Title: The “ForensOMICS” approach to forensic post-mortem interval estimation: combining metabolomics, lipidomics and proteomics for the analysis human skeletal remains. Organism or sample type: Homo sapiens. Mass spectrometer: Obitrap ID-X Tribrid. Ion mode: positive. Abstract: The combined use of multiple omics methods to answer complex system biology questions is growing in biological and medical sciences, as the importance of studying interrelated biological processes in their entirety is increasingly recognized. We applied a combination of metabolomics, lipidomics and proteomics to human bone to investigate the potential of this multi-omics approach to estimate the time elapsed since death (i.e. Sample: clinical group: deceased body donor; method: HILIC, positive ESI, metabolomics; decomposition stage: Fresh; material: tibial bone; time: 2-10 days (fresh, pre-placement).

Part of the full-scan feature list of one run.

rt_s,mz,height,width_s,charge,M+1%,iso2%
511,512.2455,4.9e4,6,-,-,-
512,296.9511,4.8e4,4,-,-,-
514,659.4798,2.5e5,22,2,62,-
514,126.0546,2.5e5,3,-,-,-
514,615.4534,2.2e5,26,-,-,-
514,747.5315,2.0e5,9,2,101,-
514,637.9683,1.9e5,23,1,14,-
514,520.3314,1.6e5,21,-,-,-
514,791.5575,1.2e5,3,-,-,-
514,623.4508,1.2e5,30,1,29,-
514,538.2606,1.2e5,3,1,25,-
514,755.5288,1.0e5,6,-,-,-
514,549.9162,9.3e4,24,-,-,-
514,609.2972,9.1e4,4,1,40,-
514,733.5163,9.1e4,23,2,100,-
514,535.3987,9.0e4,4,-,-,-
514,814.0719,8.9e4,4,2,51,-
514,712.0046,7.8e4,5,2,51,-
514,726.5221,7.5e4,6,-,-,-
514,652.4098,7.2e4,20,-,-,-
514,493.6492,7.2e4,3,-,-,-
514,327.2006,7.1e4,21,-,-,-
514,904.6896,6.6e4,6,1,36,-
514,508.6586,6.4e4,3,-,-,-
514,548.3921,6.3e4,6,-,-,-
514,770.5480,6.1e4,19,-,-,-
514,753.4688,6.0e4,2,2,72,-
514,836.0844,5.9e4,4,2,74,-
514,240.1799,5.5e4,33,-,-,-
514,797.4957,5.3e4,6,-,-,-
514,505.8901,5.1e4,28,-,-,-
514,646.4666,4.9e4,6,-,-,-
514,860.6644,4.8e4,21,1,70,-
514,709.9452,4.8e4,4,-,-,-
514,592.4178,4.8e4,6,-,-,-
514,345.1439,1.3e5,4,1,24,-
515,593.4406,1.9e5,23,2,71,-
515,681.9944,1.7e5,22,1,18,-
515,476.3056,1.6e5,22,-,-,-
515,689.4901,1.1e5,25,-,-,-
515,704.5088,7.3e4,4,2,49,-
515,560.2424,6.7e4,3,-,-,-
515,567.0258,6.0e4,2,-,-,-
515,583.2821,5.8e4,4,-,-,-
516,313.1862,5.5e4,3,-,-,-
516,144.1014,1.3e5,5,-,-,-
516,184.9850,1.3e5,10,-,-,-
516,163.1187,1.1e5,7,-,-,-
516,162.1007,7.7e4,6,-,-,-
516,578.0768,6.4e4,4,-,-,-
516,130.0858,6.1e4,4,-,-,-
516,186.9804,5.4e4,5,-,-,-
517,162.6953,9.0e4,7,-,-,-
517,140.9953,6.0e4,5,-,-,-
518,201.2400,9.6e4,4,-,-,-
518,149.0227,7.5e4,3,-,-,-
518,102.0909,6.7e4,5,-,-,-
518,184.0938,8.7e4,7,-,-,-
519,161.5319,1.2e5,7,-,-,-
519,577.7424,9.3e4,2,-,-,-
519,611.0541,7.9e4,2,-,-,-
519,280.0958,7.5e4,7,-,-,-
519,479.3082,7.5e4,5,-,-,-
519,535.9002,6.4e4,9,-,-,-
519,289.2364,6.0e4,4,-,-,-
519,228.2679,5.9e4,5,-,-,-
519,163.1089,1.5e5,6,-,-,-
519,103.0385,8.8e4,5,-,-,-
519,537.2653,4.9e4,6,-,-,-
520,103.0386,7.0e4,6,-,-,-
520,608.3832,1.1e5,4,-,-,-
520,667.9783,1.1e5,5,-,-,-
520,189.1227,1.1e5,6,-,-,-
520,813.5701,1.0e5,5,-,-,-
520,192.1377,9.2e4,17,-,-,-
520,342.2124,7.0e4,8,-,-,-
520,572.4298,5.8e4,4,-,-,-
520,460.3109,5.5e4,5,-,-,-
520,534.0503,5.0e4,4,-,-,-
521,125.9858,9.1e4,39,-,-,-
521,167.0122,5.0e4,2,-,-,-
522,385.1713,9.3e4,4,-,-,-
522,117.1019,7.7e4,5,-,-,-
523,118.0859,2.9e5,4,1,8,-
523,320.1708,1.7e5,4,1,18,-
523,113.1069,5.8e4,19,-,-,-
523,229.1435,4.9e4,5,-,-,-
524,383.2286,5.1e4,8,-,-,-
527,138.0545,2.9e5,5,1,7,-
527,339.2020,7.9e4,8,1,21,-
527,425.2501,6.2e4,5,-,-,-
527,186.0868,5.4e4,3,-,-,-
527,313.1974,4.8e4,4,-,-,-
528,257.1600,8.8e4,4,-,-,-
528,400.1819,7.5e4,4,1,35,-
528,615.9547,1.7e5,4,-,-,-
528,117.1382,1.6e5,20,-,-,-
528,704.0070,1.5e5,10,-,-,-
528,283.1743,1.0e5,44,-,-,-
528,682.4951,8.6e4,12,-,-,-
